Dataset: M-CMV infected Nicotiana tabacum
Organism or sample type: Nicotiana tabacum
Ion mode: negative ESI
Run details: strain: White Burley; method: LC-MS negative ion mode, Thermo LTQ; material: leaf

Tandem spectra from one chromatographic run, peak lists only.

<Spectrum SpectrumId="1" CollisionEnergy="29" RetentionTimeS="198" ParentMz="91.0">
<mz>90.8 58.9 71.9</mz>
<intensity>100 1 1</intensity>
</Spectrum>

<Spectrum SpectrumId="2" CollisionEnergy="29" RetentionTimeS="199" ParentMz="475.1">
<mz>295.2 447.3 296.2 448.4 267.1 147.9</mz>
<intensity>100 31 14 10 5 2</intensity>
</Spectrum>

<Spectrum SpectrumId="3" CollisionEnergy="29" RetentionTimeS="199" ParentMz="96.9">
<mz>96.7 52.7</mz>
<intensity>100 4</intensity>
</Spectrum>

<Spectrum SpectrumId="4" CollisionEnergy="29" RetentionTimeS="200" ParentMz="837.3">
<mz>805.4 806.4 698.3</mz>
<intensity>100 28 14</intensity>
</Spectrum>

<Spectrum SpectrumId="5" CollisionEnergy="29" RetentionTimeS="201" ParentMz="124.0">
<mz>61.7 79.7 123.9 104.9 103.9 91.8 78.4</mz>
<intensity>100 83 34 12 5 5 5</intensity>
</Spectrum>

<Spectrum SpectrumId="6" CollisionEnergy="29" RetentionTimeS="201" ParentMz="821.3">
<mz>698.3 777.4 789.5 666.3 699.5 803.4</mz>
<intensity>100 5 4 3 2 2</intensity>
</Spectrum>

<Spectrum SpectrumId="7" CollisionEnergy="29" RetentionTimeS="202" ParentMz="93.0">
<mz>92.8 72.1</mz>
<intensity>100 1</intensity>
</Spectrum>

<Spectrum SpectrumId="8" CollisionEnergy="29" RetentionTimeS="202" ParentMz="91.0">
<mz>90.8 75.9</mz>
<intensity>100 1</intensity>
</Spectrum>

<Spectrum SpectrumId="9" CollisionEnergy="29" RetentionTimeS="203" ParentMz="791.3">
<mz>747.3 748.4 773.4</mz>
<intensity>100 8 3</intensity>
</Spectrum>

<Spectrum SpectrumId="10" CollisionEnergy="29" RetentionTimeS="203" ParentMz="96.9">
<mz>96.6 52.8</mz>
<intensity>100 3</intensity>
</Spectrum>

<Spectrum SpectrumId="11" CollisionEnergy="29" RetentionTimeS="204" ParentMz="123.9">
<mz>61.8 79.7 123.8 104.9 79.0 103.7 91.8 61.1 59.6 92.7</mz>
<intensity>100 75 29 18 16 7 5 5 3 3</intensity>
</Spectrum>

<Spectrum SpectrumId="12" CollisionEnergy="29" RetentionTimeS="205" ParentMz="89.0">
<mz>88.7 87.7</mz>
<intensity>100 13</intensity>
</Spectrum>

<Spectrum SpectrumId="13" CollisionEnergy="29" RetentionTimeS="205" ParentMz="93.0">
<mz>92.8 90.0</mz>
<intensity>100 1</intensity>
</Spectrum>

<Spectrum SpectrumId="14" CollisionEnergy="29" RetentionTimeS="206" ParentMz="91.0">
<mz>90.8 76.9</mz>
<intensity>100 1</intensity>
</Spectrum>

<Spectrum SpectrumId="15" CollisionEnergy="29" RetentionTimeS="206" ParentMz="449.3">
<mz>240.9 257.0 239.0 242.1 258.0 259.2</mz>
<intensity>100 70 21 6 5 2</intensity>
</Spectrum>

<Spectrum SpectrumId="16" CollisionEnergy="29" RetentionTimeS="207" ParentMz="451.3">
<mz>241.0 257.0 241.9 243.0 258.0 259.0 238.8 240.0 260.1 244.0</mz>
<intensity>100 61 48 42 36 29 23 10 3 3</intensity>
</Spectrum>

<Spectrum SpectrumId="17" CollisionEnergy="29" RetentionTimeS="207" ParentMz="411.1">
<mz>220.9 160.9 148.9 220.3 143.0 189.0 203.0 130.9 147.0 350.9</mz>
<intensity>100 76 23 18 11 9 6 4 3 2</intensity>
</Spectrum>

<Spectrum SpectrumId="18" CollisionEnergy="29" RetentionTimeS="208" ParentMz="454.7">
<mz>395.4 340.2 411.2 413.4 453.2 221.0 205.1 391.1 169.0 357.3</mz>
<intensity>100 96 49 41 26 24 24 22 21 21</intensity>
</Spectrum>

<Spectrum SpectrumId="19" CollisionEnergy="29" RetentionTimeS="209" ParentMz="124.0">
<mz>61.6 79.6 123.8 104.9 104.1 91.7 106.0</mz>
<intensity>100 74 27 9 6 3 2</intensity>
</Spectrum>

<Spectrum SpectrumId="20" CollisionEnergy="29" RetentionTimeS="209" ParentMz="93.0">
<mz>92.7 91.7</mz>
<intensity>100 6</intensity>
</Spectrum>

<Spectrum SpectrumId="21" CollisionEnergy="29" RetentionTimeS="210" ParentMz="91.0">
<mz>90.8 71.9 70.9 72.9</mz>
<intensity>100 1 1 1</intensity>
</Spectrum>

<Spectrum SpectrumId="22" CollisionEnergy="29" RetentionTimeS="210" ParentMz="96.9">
<mz>96.6 52.7</mz>
<intensity>100 3</intensity>
</Spectrum>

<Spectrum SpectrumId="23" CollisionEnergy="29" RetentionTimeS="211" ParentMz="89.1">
<mz>88.8 74.9</mz>
<intensity>100 1</intensity>
</Spectrum>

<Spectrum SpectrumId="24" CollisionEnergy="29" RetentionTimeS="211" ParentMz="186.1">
<mz>166.8 147.0 168.0 147.9 124.0 125.0 165.8 141.1 90.9 91.9</mz>
<intensity>100 56 51 44 39 38 36 25 22 21</intensity>
</Spectrum>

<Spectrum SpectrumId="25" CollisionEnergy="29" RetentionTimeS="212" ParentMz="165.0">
<mz>136.8 148.9 146.9 120.9 165.0 132.9 135.9 101.7 100.8 73.8</mz>
<intensity>100 74 73 43 42 42 40 35 27 25</intensity>
</Spectrum>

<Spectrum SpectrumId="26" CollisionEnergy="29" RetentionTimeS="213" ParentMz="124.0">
<mz>61.6 79.6 123.9 104.9 59.8 103.9 91.8 92.9 106.0</mz>
<intensity>100 72 35 17 6 6 4 3 3</intensity>
</Spectrum>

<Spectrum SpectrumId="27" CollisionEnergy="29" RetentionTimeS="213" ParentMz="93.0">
<mz>92.8 60.6 73.9 58.9</mz>
<intensity>100 1 1 1</intensity>
</Spectrum>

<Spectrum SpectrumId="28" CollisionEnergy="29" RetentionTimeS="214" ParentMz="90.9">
<mz>90.8 77.0 72.0 63.0</mz>
<intensity>100 1 1 1</intensity>
</Spectrum>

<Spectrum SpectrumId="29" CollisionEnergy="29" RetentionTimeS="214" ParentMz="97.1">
<mz>96.7 52.7</mz>
<intensity>100 3</intensity>
</Spectrum>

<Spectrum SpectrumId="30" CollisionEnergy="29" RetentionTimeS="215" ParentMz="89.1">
<mz>88.7 87.8</mz>
<intensity>100 13</intensity>
</Spectrum>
